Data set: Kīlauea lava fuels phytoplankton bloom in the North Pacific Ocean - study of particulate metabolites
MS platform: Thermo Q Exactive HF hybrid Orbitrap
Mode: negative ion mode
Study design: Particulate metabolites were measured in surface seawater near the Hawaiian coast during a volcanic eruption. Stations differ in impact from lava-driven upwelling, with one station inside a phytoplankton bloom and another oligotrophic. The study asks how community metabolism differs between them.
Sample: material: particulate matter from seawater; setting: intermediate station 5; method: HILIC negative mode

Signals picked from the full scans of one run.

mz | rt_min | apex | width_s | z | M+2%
137.0347 | 3.80 | 1.6e5 | 31 | - | -
61.0062 | 3.80 | 1.3e5 | 57 | - | -
237.8715 | 3.80 | 1.1e5 | 40 | - | -
117.0183 | 3.80 | 8.7e4 | 9 | - | -
129.0548 | 3.80 | 8.7e4 | 27 | - | -
238.1089 | 3.80 | 7.2e4 | 12 | - | -
174.9542 | 3.80 | 7.1e4 | 7 | - | -
88.0029 | 3.82 | 7.6e4 | 7 | - | -
76.9902 | 3.82 | 7.3e4 | 10 | - | -
128.0344 | 3.82 | 5.1e4 | 12 | - | -
60.8696 | 3.84 | 3.4e5 | 5 | - | -
196.9029 | 3.84 | 8.1e4 | 21 | - | -
155.9463 | 3.84 | 7.5e4 | 7 | - | -
194.9395 | 3.87 | 9.3e4 | 25 | - | -
214.0804 | 3.88 | 3.3e5 | 38 | - | -
239.1133 | 3.88 | 6.5e4 | 8 | - | -
60.8694 | 3.90 | 2.3e5 | 4 | - | -
93.0447 | 3.90 | 1.1e5 | 26 | - | -
238.8701 | 3.90 | 8.8e4 | 40 | - | -
115.0027 | 3.90 | 6.0e4 | 8 | - | -
250.1453 | 3.93 | 8.0e4 | 6 | - | -
72.9919 | 3.95 | 9.8e4 | 58 | - | -
221.0819 | 3.99 | 1.0e5 | 19 | - | -
61.0092 | 4.01 | 1.2e5 | 26 | - | -
265.1484 | 4.01 | 1.1e5 | 20 | - | -
194.9100 | 4.01 | 9.2e4 | 9 | - | -
137.0267 | 4.01 | 6.7e4 | 5 | - | -
426.8393 | 4.03 | 9.9e4 | 24 | - | -
184.0069 | 4.03 | 9.5e4 | 50 | - | -
346.8723 | 4.03 | 8.8e4 | 16 | - | -
105.9349 | 4.04 | 8.3e4 | 52 | - | -
60.8695 | 4.06 | 3.0e5 | 5 | - | -
174.9541 | 4.06 | 1.1e5 | 23 | - | -
125.8990 | 4.06 | 8.7e4 | 75 | - | -
192.9132 | 4.07 | 1.8e5 | 8 | - | -
61.0269 | 4.07 | 1.8e5 | 33 | - | -
238.1087 | 4.07 | 9.7e4 | 5 | - | -
123.9011 | 4.09 | 2.2e5 | 77 | - | -
234.8722 | 4.09 | 8.2e4 | 9 | - | -
227.7688 | 4.12 | 9.4e4 | 6 | - | -
129.0912 | 4.12 | 5.8e4 | 13 | - | -
107.0352 | 4.14 | 2.3e5 | 11 | - | -
132.0558 | 4.14 | 1.8e5 | 8 | - | -
89.0233 | 4.14 | 9.2e4 | 59 | - | -
281.2490 | 4.14 | 5.9e4 | 5 | - | -
60.9668 | 4.15 | 2.1e5 | 11 | - | -
60.9571 | 4.15 | 1.6e5 | 6 | - | -
60.9734 | 4.15 | 1.2e5 | 101 | - | -
132.9835 | 4.15 | 7.5e4 | 7 | - | -
61.0171 | 4.17 | 3.1e5 | 8 | - | -
277.5121 | 4.17 | 1.5e5 | 13 | - | -
206.0465 | 4.17 | 1.1e5 | 71 | - | -
60.9475 | 4.18 | 2.0e5 | 7 | - | -
79.9562 | 4.18 | 8.7e4 | 33 | - | -
164.0346 | 4.18 | 6.7e4 | 12 | - | -
186.0065 | 4.21 | 2.1e5 | 22 | - | -
61.0049 | 4.21 | 9.9e4 | 8 | - | -
95.9512 | 4.21 | 9.8e4 | 10 | - | -
196.9028 | 4.21 | 8.2e4 | 14 | - | -
61.0102 | 4.23 | 1.1e5 | 12 | - | -
122.0237 | 4.23 | 6.1e4 | 22 | - | -
112.9705 | 4.25 | 1.2e5 | 8 | - | -
228.0701 | 4.25 | 9.3e4 | 16 | - | -
227.7727 | 4.28 | 1.3e5 | 15 | - | -
346.8726 | 4.29 | 9.1e4 | 7 | - | -
61.0273 | 4.31 | 1.8e5 | 5 | - | -
76.9902 | 4.31 | 7.2e4 | 7 | - | -
60.9668 | 4.37 | 1.5e5 | 12 | - | -
60.9745 | 4.37 | 1.1e5 | 12 | - | -
261.0966 | 4.39 | 3.0e5 | 25 | - | -
428.8377 | 4.40 | 7.8e4 | 6 | - | -
212.8724 | 4.40 | 6.3e4 | 29 | - | -
61.0268 | 4.42 | 1.8e5 | 20 | - | -
61.0083 | 4.42 | 1.2e5 | 41 | - | -
235.9538 | 4.42 | 1.1e5 | 46 | - | -
234.8722 | 4.42 | 1.1e5 | 18 | - | -
233.1546 | 4.43 | 1.0e5 | 11 | - | -
194.9397 | 4.43 | 6.8e4 | 7 | - | -
249.0984 | 4.48 | 1.0e5 | 7 | - | -
206.1630 | 4.48 | 7.7e4 | 20 | - | -
237.8714 | 4.48 | 6.6e4 | 7 | - | -
239.1132 | 4.48 | 6.1e4 | 16 | - | -
311.1693 | 4.50 | 1.1e5 | 23 | - | -
72.9920 | 4.51 | 8.9e4 | 7 | - | -
61.0359 | 4.53 | 1.6e5 | 32 | - | -
61.0103 | 4.53 | 1.3e5 | 30 | - | -
94.0287 | 4.53 | 7.6e4 | 41 | - | -
109.0397 | 4.54 | 2.2e5 | 10 | - | -
256.0863 | 4.54 | 1.2e5 | 29 | - | -
228.0702 | 4.54 | 1.0e5 | 28 | - | -
281.2490 | 4.54 | 8.9e4 | 24 | - | -
98.0236 | 4.54 | 7.5e4 | 14 | - | -
60.9729 | 4.56 | 1.7e5 | 9 | - | -
88.0029 | 4.56 | 9.4e4 | 30 | - | -
250.1453 | 4.56 | 8.5e4 | 23 | - | -
61.0270 | 4.59 | 2.0e5 | 10 | - | -
140.0096 | 4.59 | 1.1e5 | 21 | - | -
139.0315 | 4.62 | 2.4e5 | 22 | - | -
141.0007 | 4.62 | 1.6e5 | 59 | - | -
60.9759 | 4.62 | 9.1e4 | 16 | - | -
237.8714 | 4.62 | 8.5e4 | 12 | - | -
129.0912 | 4.62 | 7.6e4 | 7 | - | -
87.0076 | 4.64 | 9.2e4 | 21 | - | -
112.9982 | 4.65 | 6.9e4 | 7 | - | -
227.7722 | 4.67 | 1.1e5 | 14 | - | -
79.9562 | 4.67 | 9.9e4 | 6 | - | -
60.9792 | 4.68 | 1.1e5 | 16 | - | -
196.9033 | 4.68 | 8.9e4 | 21 | - | -
426.8396 | 4.68 | 7.8e4 | 9 | - | -
338.9099 | 4.70 | 1.1e5 | 15 | - | -
164.0347 | 4.70 | 9.9e4 | 49 | - | -
346.8723 | 4.70 | 9.2e4 | 33 | - | -
155.9460 | 4.70 | 7.2e4 | 6 | - | -
93.9998 | 4.70 | 6.8e4 | 9 | - | -
212.8725 | 4.70 | 5.8e4 | 6 | - | -
348.8696 | 4.74 | 6.8e4 | 6 | - | -
106.9798 | 4.76 | 8.4e4 | 12 | - | -
60.8694 | 4.78 | 2.8e5 | 7 | - | -
103.0390 | 4.78 | 2.4e5 | 158 | - | -
84.0079 | 4.78 | 9.5e4 | 72 | - | -
152.0346 | 4.79 | 7.4e4 | 8 | - | -
109.0397 | 4.79 | 6.2e4 | 6 | - | -
74.9896 | 4.81 | 2.8e5 | 11 | - | -
174.9541 | 4.81 | 1.0e5 | 25 | - | -
238.8700 | 4.81 | 8.4e4 | 13 | - | -
428.8374 | 4.81 | 7.3e4 | 28 | - | -
214.0801 | 4.82 | 3.0e5 | 73 | - | -
60.9669 | 4.82 | 1.9e5 | 15 | - | -
61.0359 | 4.82 | 1.5e5 | 8 | - | -
239.1131 | 4.82 | 7.0e4 | 20 | - | -
411.0905 | 4.84 | 9.2e4 | 8 | - | -
61.0270 | 4.85 | 2.0e5 | 11 | - | -
61.0072 | 4.85 | 1.3e5 | 22 | - | -
60.9752 | 4.85 | 1.1e5 | 9 | - | -
256.0862 | 4.85 | 9.9e4 | 35 | - | -
60.8695 | 4.87 | 3.4e5 | 4 | - | -
206.0466 | 4.87 | 8.6e4 | 13 | - | -
211.2819 | 4.87 | 6.9e4 | 7 | - | -
60.9673 | 4.88 | 2.4e5 | 7 | - | -
212.8725 | 4.90 | 7.8e4 | 15 | - | -
115.0391 | 4.91 | 1.2e5 | 24 | - | -
227.7726 | 4.91 | 1.2e5 | 11 | - | -
311.1692 | 4.91 | 9.6e4 | 11 | - | -
137.0267 | 4.91 | 7.6e4 | 28 | - | -
212.9376 | 4.93 | 7.9e4 | 25 | - | -
194.0757 | 4.95 | 1.4e5 | 28 | - | -
84.0079 | 4.95 | 1.2e5 | 43 | - | -
173.9569 | 4.96 | 1.4e5 | 64 | - | -
238.1089 | 4.96 | 6.6e4 | 19 | - | -
182.9965 | 4.98 | 1.4e5 | 15 | - | -
138.0188 | 4.98 | 1.3e5 | 20 | - | -
61.0093 | 4.98 | 1.3e5 | 35 | - | -
237.8716 | 4.98 | 1.1e5 | 14 | - | -
325.1850 | 4.98 | 8.8e4 | 21 | - | -
238.8700 | 4.98 | 7.9e4 | 14 | - | -
234.8722 | 4.98 | 7.4e4 | 16 | - | -
60.9474 | 4.99 | 1.6e5 | 14 | - | -
473.2836 | 4.99 | 1.2e5 | 163 | - | -
250.1452 | 4.99 | 9.2e4 | 34 | - | -
117.0184 | 4.99 | 6.6e4 | 8 | - | -
232.9247 | 5.01 | 1.6e5 | 53 | - | -
196.9032 | 5.01 | 1.1e5 | 19 | - | -
562.8748 | 5.01 | 1.1e5 | 60 | - | -
265.1484 | 5.01 | 9.8e4 | 21 | - | -
79.9562 | 5.01 | 7.3e4 | 8 | - | -
222.9697 | 5.01 | 6.6e4 | 12 | - | -
273.8846 | 5.01 | 5.9e4 | 8 | - | -
214.0813 | 5.02 | 2.6e5 | 12 | - | -
60.9767 | 5.02 | 1.2e5 | 8 | - | -
292.8920 | 5.02 | 8.7e4 | 5 | - | -
60.9783 | 5.02 | 8.5e4 | 8 | - | -
105.9349 | 5.02 | 8.1e4 | 8 | - | -
155.9462 | 5.04 | 1.2e5 | 19 | - | -
72.9919 | 5.04 | 9.0e4 | 62 | - | -
357.0622 | 5.06 | 9.1e4 | 11 | - | -
338.9100 | 5.06 | 8.4e4 | 15 | - | -
208.9343 | 5.07 | 1.3e5 | 15 | - | -
228.0701 | 5.07 | 1.2e5 | 42 | - | -
184.0069 | 5.07 | 7.1e4 | 15 | - | -
61.0082 | 5.09 | 1.2e5 | 63 | - | -
366.0356 | 5.09 | 7.7e4 | 12 | - | -
140.9647 | 5.09 | 7.4e4 | 22 | - | -
132.9834 | 5.09 | 6.6e4 | 14 | - | -
206.0465 | 5.10 | 8.7e4 | 6 | - | -
148.1124 | 5.10 | 6.5e4 | 9 | - | -
107.0352 | 5.12 | 3.1e5 | 6 | - | -
61.0170 | 5.12 | 3.0e5 | 9 | - | -
60.9671 | 5.12 | 1.8e5 | 7 | - | -
213.0123 | 5.12 | 5.6e4 | 5 | - | -
61.0268 | 5.13 | 1.9e5 | 10 | - | -
63.9996 | 5.15 | 9.4e4 | 11 | - | -
124.9905 | 5.15 | 6.4e4 | 6 | - | -
226.1085 | 5.15 | 6.3e4 | 6 | - | -
292.8919 | 5.16 | 8.2e4 | 7 | - | -
115.0391 | 5.16 | 7.5e4 | 7 | - | -
281.2489 | 5.18 | 8.4e4 | 8 | - | -
311.1694 | 5.18 | 7.5e4 | 7 | - | -
213.0738 | 5.20 | 2.5e5 | 8 | - | -
188.9050 | 5.20 | 1.7e5 | 8 | - | -
233.1546 | 5.20 | 9.4e4 | 37 | - | -
117.0910 | 5.20 | 8.7e4 | 16 | - | -
362.7150 | 5.21 | 9.5e4 | 14 | - | -
226.8009 | 5.21 | 7.5e4 | 16 | - | -
438.8083 | 5.23 | 2.3e5 | 11 | - | -
445.6428 | 5.23 | 1.2e5 | 6 | - | -
60.9740 | 5.23 | 1.0e5 | 30 | - | -
443.6445 | 5.24 | 2.8e5 | 7 | - | -
217.8359 | 5.24 | 2.5e5 | 15 | - | -
226.8301 | 5.24 | 2.4e5 | 9 | - | -
82.0399 | 5.24 | 1.6e5 | 4 | - | -
227.7674 | 5.24 | 1.5e5 | 48 | - | -
440.8061 | 5.24 | 1.1e5 | 9 | - | -
360.7154 | 5.24 | 1.0e5 | 12 | - | -
300.8706 | 5.26 | 2.2e5 | 10 | - | -
194.9396 | 5.26 | 1.0e5 | 50 | - | -
211.8825 | 5.26 | 9.4e4 | 8 | - | -
76.9902 | 5.26 | 9.1e4 | 30 | - | -
378.8483 | 5.26 | 7.8e4 | 8 | - | -
98.0237 | 5.26 | 7.1e4 | 7 | - | -
212.9377 | 5.27 | 6.9e4 | 8 | - | -
366.0359 | 5.27 | 6.3e4 | 5 | - | -
199.1700 | 5.29 | 1.2e5 | 104 | - | -
222.9698 | 5.29 | 7.5e4 | 11 | - | -
109.9410 | 5.30 | 7.1e4 | 13 | - | -
224.8035 | 5.32 | 1.3e5 | 16 | - | -
138.0188 | 5.32 | 1.0e5 | 56 | - | -
235.9538 | 5.35 | 2.9e5 | 20 | - | -
60.9754 | 5.35 | 1.1e5 | 16 | - | -
60.8695 | 5.37 | 3.5e5 | 7 | - | -
60.9572 | 5.37 | 1.7e5 | 9 | - | -
129.0912 | 5.37 | 8.3e4 | 28 | - | -
209.9490 | 5.38 | 2.5e5 | 8 | - | -
63.9914 | 5.38 | 1.8e5 | 16 | - | -
273.0767 | 5.38 | 1.5e5 | 14 | - | -
109.0398 | 5.40 | 3.1e5 | 7 | - | -
61.0270 | 5.40 | 2.1e5 | 15 | - | -
66.0086 | 5.40 | 1.5e5 | 12 | - | -
152.0379 | 5.40 | 1.3e5 | 19 | - | -
161.9131 | 5.40 | 1.0e5 | 8 | - | -
313.9315 | 5.40 | 9.8e4 | 17 | - | -
229.1442 | 5.40 | 6.9e4 | 11 | - | -
238.1087 | 5.43 | 8.6e4 | 47 | - | -
61.0360 | 5.44 | 1.8e5 | 13 | - | -
61.0108 | 5.44 | 1.1e5 | 9 | - | -
98.0236 | 5.44 | 8.8e4 | 19 | - | -
210.0594 | 5.46 | 2.8e5 | 17 | - | -
60.9475 | 5.46 | 1.8e5 | 16 | - | -
60.8694 | 5.48 | 2.9e5 | 4 | - | -
280.2650 | 5.49 | 1.2e5 | 52 | - | -
152.0346 | 5.49 | 8.5e4 | 30 | - | -
214.0810 | 5.51 | 2.6e5 | 16 | - | -
60.9566 | 5.51 | 2.0e5 | 14 | - | -
60.9666 | 5.52 | 2.5e5 | 16 | - | -
105.9349 | 5.52 | 8.5e4 | 33 | - | -
73.0283 | 5.55 | 2.5e5 | 56 | - | -
125.8989 | 5.55 | 7.8e4 | 11 | - | -
256.0862 | 5.57 | 1.1e5 | 22 | - | -
211.2818 | 5.57 | 8.1e4 | 18 | - | -
243.1601 | 5.57 | 6.4e4 | 15 | - | -
193.0663 | 5.60 | 1.3e5 | 41 | - | -
156.9433 | 5.60 | 9.1e4 | 10 | - | -
250.1451 | 5.60 | 8.6e4 | 12 | - | -
102.0549 | 5.62 | 1.1e5 | 36 | - | -
473.2834 | 5.62 | 1.1e5 | 20 | - | -
115.0390 | 5.62 | 8.1e4 | 20 | - | -
219.1753 | 5.62 | 7.6e4 | 12 | - | -
60.9755 | 5.63 | 1.1e5 | 12 | - | -
82.9530 | 5.63 | 8.5e4 | 16 | - | -
243.0621 | 5.63 | 6.8e4 | 5 | - | -
426.8396 | 5.63 | 6.0e4 | 9 | - | -
346.8723 | 5.65 | 1.4e5 | 24 | - | -
311.1694 | 5.65 | 8.8e4 | 15 | - | -
428.8369 | 5.66 | 7.3e4 | 10 | - | -
87.0440 | 5.68 | 3.2e5 | 89 | - | -
212.1330 | 5.68 | 6.8e4 | 11 | - | -
214.0807 | 5.69 | 3.0e5 | 5 | - | -
79.9562 | 5.69 | 1.0e5 | 46 | - | -
112.9982 | 5.69 | 7.2e4 | 15 | - | -
206.0462 | 5.69 | 5.6e4 | 7 | - | -
132.9833 | 5.71 | 8.4e4 | 9 | - | -
196.9032 | 5.72 | 7.4e4 | 21 | - | -
220.9980 | 5.74 | 1.4e5 | 30 | - | -
206.1629 | 5.74 | 6.2e4 | 5 | - | -
140.9647 | 5.74 | 5.9e4 | 9 | - | -
148.1124 | 5.75 | 7.4e4 | 23 | - | -
180.0937 | 5.77 | 3.5e5 | 22 | - | -
214.0796 | 5.77 | 3.1e5 | 12 | - | -
135.0967 | 5.77 | 2.3e5 | 27 | - | -
234.8722 | 5.77 | 9.5e4 | 35 | - | -
237.8715 | 5.77 | 8.6e4 | 16 | - | -
88.0029 | 5.77 | 7.1e4 | 9 | - | -
109.0397 | 5.79 | 2.3e5 | 7 | - | -
232.9247 | 5.79 | 2.0e5 | 63 | - | -
208.9343 | 5.80 | 1.8e5 | 56 | - | -
60.9778 | 5.80 | 1.0e5 | 38 | - | -
137.0266 | 5.80 | 7.2e4 | 15 | - | -
61.0025 | 5.82 | 2.5e5 | 11 | - | -
61.0095 | 5.82 | 1.5e5 | 31 | - | -
60.9743 | 5.82 | 1.2e5 | 13 | - | -
129.0912 | 5.82 | 8.8e4 | 16 | - | -
279.0392 | 5.82 | 8.7e4 | 14 | - | -
124.9905 | 5.82 | 8.6e4 | 10 | - | -
111.0189 | 5.83 | 3.1e5 | 33 | - | -
61.0359 | 5.83 | 1.4e5 | 9 | - | -
178.0806 | 5.85 | 1.7e5 | 25 | - | -
60.9734 | 5.85 | 1.3e5 | 30 | - | -
228.0701 | 5.85 | 1.1e5 | 16 | - | -
154.0866 | 5.86 | 1.5e5 | 82 | - | -
61.0078 | 5.86 | 1.3e5 | 89 | - | -
390.1761 | 5.88 | 1.6e5 | 23 | - | -
411.0904 | 5.88 | 1.2e5 | 53 | - | -
238.8700 | 5.88 | 7.7e4 | 25 | - | -
311.1694 | 5.89 | 8.1e4 | 6 | - | -
98.0237 | 5.89 | 7.2e4 | 13 | - | -
136.1029 | 5.89 | 4.8e4 | 6 | - | -
60.9669 | 5.91 | 2.1e5 | 23 | - | -
149.0761 | 5.94 | 7.1e4 | 9 | - | -
61.0268 | 5.96 | 1.9e5 | 37 | - | -
212.8724 | 5.96 | 6.6e4 | 13 | - | -
61.0040 | 5.97 | 1.1e5 | 6 | - | -
84.0079 | 5.99 | 1.0e5 | 17 | - | -
426.8393 | 5.99 | 8.2e4 | 43 | - | -
60.9573 | 6.02 | 1.5e5 | 10 | - | -
212.9375 | 6.02 | 9.3e4 | 18 | - | -
61.0359 | 6.04 | 1.7e5 | 9 | - | -
377.1428 | 6.04 | 1.0e5 | 33 | - | -
210.9315 | 6.04 | 8.4e4 | 26 | - | -
206.0464 | 6.07 | 7.6e4 | 10 | - | -
123.9011 | 6.08 | 2.1e5 | 61 | - | -
109.0397 | 6.08 | 1.7e5 | 8 | - | -
66.0086 | 6.08 | 9.8e4 | 7 | - | -
338.9103 | 6.08 | 8.8e4 | 7 | - | -
311.1695 | 6.08 | 8.6e4 | 8 | - | -
124.9904 | 6.10 | 1.0e5 | 14 | - | -
473.2834 | 6.10 | 1.0e5 | 21 | - | -
239.1131 | 6.10 | 6.5e4 | 27 | - | -
125.8990 | 6.11 | 9.7e4 | 36 | - | -
164.0711 | 6.13 | 1.3e5 | 31 | - | -
310.9025 | 6.13 | 1.1e5 | 46 | - | -
137.0267 | 6.13 | 7.5e4 | 51 | - | -
226.1085 | 6.13 | 7.0e4 | 11 | - | -
61.0270 | 6.15 | 2.2e5 | 33 | - | -
107.0352 | 6.15 | 1.7e5 | 18 | - | -
61.0041 | 6.15 | 1.1e5 | 7 | - | -
212.8725 | 6.15 | 7.8e4 | 7 | - | -
61.0170 | 6.16 | 3.2e5 | 13 | - | -
60.9672 | 6.16 | 2.5e5 | 8 | - | -
238.1280 | 6.16 | 2.2e5 | 103 | - | -
265.1483 | 6.16 | 1.3e5 | 37 | - | -
366.0357 | 6.21 | 9.5e4 | 31 | - | -
227.7682 | 6.22 | 1.3e5 | 20 | - | -
66.0086 | 6.22 | 8.0e4 | 7 | - | -
61.0113 | 6.24 | 1.2e5 | 4 | - | -
164.0347 | 6.25 | 1.0e5 | 64 | - | -
156.9432 | 6.25 | 8.6e4 | 33 | - | -
338.9098 | 6.25 | 8.1e4 | 15 | - | -
194.9396 | 6.30 | 1.1e5 | 13 | - | -
60.9744 | 6.32 | 1.4e5 | 49 | - | -
292.8919 | 6.32 | 1.2e5 | 66 | - | -
84.0079 | 6.32 | 9.9e4 | 35 | - | -
172.1213 | 6.32 | 9.1e4 | 16 | - | -
126.9041 | 6.32 | 5.2e4 | 7 | - | -
61.0099 | 6.35 | 1.2e5 | 21 | - | -
95.9831 | 6.36 | 2.7e5 | 26 | - | -
60.9669 | 6.36 | 1.2e5 | 23 | - | -
348.8702 | 6.36 | 8.3e4 | 18 | - | -
61.0041 | 6.38 | 9.0e4 | 8 | - | -
115.0391 | 6.38 | 8.8e4 | 15 | - | -
112.9982 | 6.38 | 5.3e4 | 10 | - | -
239.1133 | 6.39 | 5.1e4 | 6 | - | -
134.8937 | 6.41 | 1.1e5 | 32 | - | -
60.9731 | 6.43 | 1.2e5 | 5 | - | -
98.0237 | 6.43 | 7.3e4 | 13 | - | -
310.9023 | 6.44 | 7.9e4 | 6 | - | -
171.0661 | 6.44 | 6.5e4 | 7 | - | -
206.0464 | 6.44 | 5.8e4 | 13 | - | -
91.0290 | 6.46 | 9.7e4 | 8 | - | -
87.0440 | 6.47 | 3.3e5 | 116 | - | -
213.0738 | 6.47 | 2.8e5 | 8 | - | -
135.0303 | 6.47 | 1.3e5 | 19 | - | -
129.0911 | 6.47 | 9.4e4 | 25 | - | -
117.0914 | 6.47 | 6.0e4 | 9 | - | -
102.0549 | 6.49 | 1.0e5 | 38 | - | -
61.0367 | 6.49 | 9.8e4 | 7 | - | -
124.9905 | 6.49 | 7.8e4 | 19 | - | -
473.2835 | 6.49 | 6.5e4 | 23 | - | -
346.9240 | 6.50 | 9.2e4 | 21 | - | -
61.1147 | 6.53 | 3.3e5 | 8 | - | -
60.9768 | 6.57 | 1.2e5 | 44 | - | -
268.9464 | 6.58 | 2.0e5 | 25 | - | -
125.8992 | 6.58 | 1.2e5 | 7 | - | -
280.2649 | 6.58 | 7.5e4 | 12 | - | -
96.9838 | 6.60 | 1.3e5 | 76 | - | -
140.0707 | 6.60 | 7.7e4 | 11 | - | -
236.8705 | 6.61 | 7.1e4 | 18 | - | -
281.2490 | 6.61 | 6.5e4 | 25 | - | -
87.0076 | 6.61 | 6.0e4 | 10 | - | -
102.9876 | 6.63 | 7.6e4 | 18 | - | -
79.9562 | 6.64 | 2.9e5 | 30 | - | -
194.9396 | 6.64 | 6.3e4 | 10 | - | -
